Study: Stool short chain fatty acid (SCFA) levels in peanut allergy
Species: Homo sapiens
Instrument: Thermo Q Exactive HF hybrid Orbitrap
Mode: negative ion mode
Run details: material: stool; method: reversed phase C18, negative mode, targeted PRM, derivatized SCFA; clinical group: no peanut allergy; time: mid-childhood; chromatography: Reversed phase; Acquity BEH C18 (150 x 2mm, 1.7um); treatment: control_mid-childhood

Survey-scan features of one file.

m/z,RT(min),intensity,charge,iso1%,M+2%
226.0732,10.17,1.0e5,-,-,-
199.0733,10.17,1.0e5,-,-,-
259.0950,10.17,1.0e5,-,-,-
282.1110,10.17,9.8e4,-,-,-
181.0725,10.17,9.7e4,-,-,-
206.0679,10.17,9.7e4,-,-,-
172.0509,10.17,9.5e4,-,-,-
164.0569,10.17,9.5e4,-,-,-
158.0351,10.17,9.5e4,-,-,-
209.0677,10.17,9.4e4,-,-,-
230.0682,10.17,9.4e4,-,-,-
182.0565,10.17,9.1e4,-,-,-
240.0890,10.17,9.1e4,1,25,-
190.0616,10.17,9.1e4,-,-,-
151.0504,10.17,9.1e4,-,-,-
223.0835,10.17,8.9e4,-,-,-
242.1047,10.17,8.9e4,-,-,-
213.0779,10.17,8.6e4,-,-,-
257.1157,10.17,8.4e4,-,-,-
185.0463,10.17,8.4e4,-,-,-
234.0995,10.17,8.3e4,-,-,-
217.0840,10.17,8.2e4,-,-,-
170.0564,10.17,8.1e4,-,-,-
273.1108,10.17,8.1e4,-,-,-
271.0951,10.17,7.8e4,-,-,-
159.0304,10.17,7.8e4,-,-,-
164.0650,10.17,7.7e4,-,-,-
215.0935,10.17,7.6e4,-,-,-
239.1050,10.17,7.5e4,-,-,-
253.0844,10.17,7.5e4,-,-,-
221.0678,10.17,7.4e4,-,-,-
170.0465,10.17,7.3e4,-,-,-
267.1002,10.17,7.3e4,-,-,-
285.1108,10.17,7.3e4,-,-,-
258.0997,10.17,7.2e4,-,-,-
227.1049,10.17,7.1e4,-,-,-
223.0735,10.17,7.0e4,-,-,-
235.0836,10.17,7.0e4,-,-,-
231.0998,10.17,7.0e4,-,-,-
224.0939,10.17,6.7e4,-,-,-
212.0574,10.17,6.6e4,-,-,-
215.0683,10.17,6.5e4,-,-,-
269.1158,10.17,6.5e4,-,-,-
162.0301,10.17,6.4e4,-,-,-
210.0516,10.24,8.3e4,-,-,-
164.0457,10.24,2.3e6,1,8,-
264.9918,10.25,1.1e5,-,-,-
216.9655,10.38,7.1e5,1,7,33
155.0354,10.66,1.4e5,-,-,-
224.0939,10.66,7.9e4,-,-,-
231.0886,10.66,7.9e4,-,-,-
285.1107,10.66,6.5e4,-,-,-
284.1042,10.77,2.9e5,1,13,-
250.1197,10.86,9.8e4,-,-,-
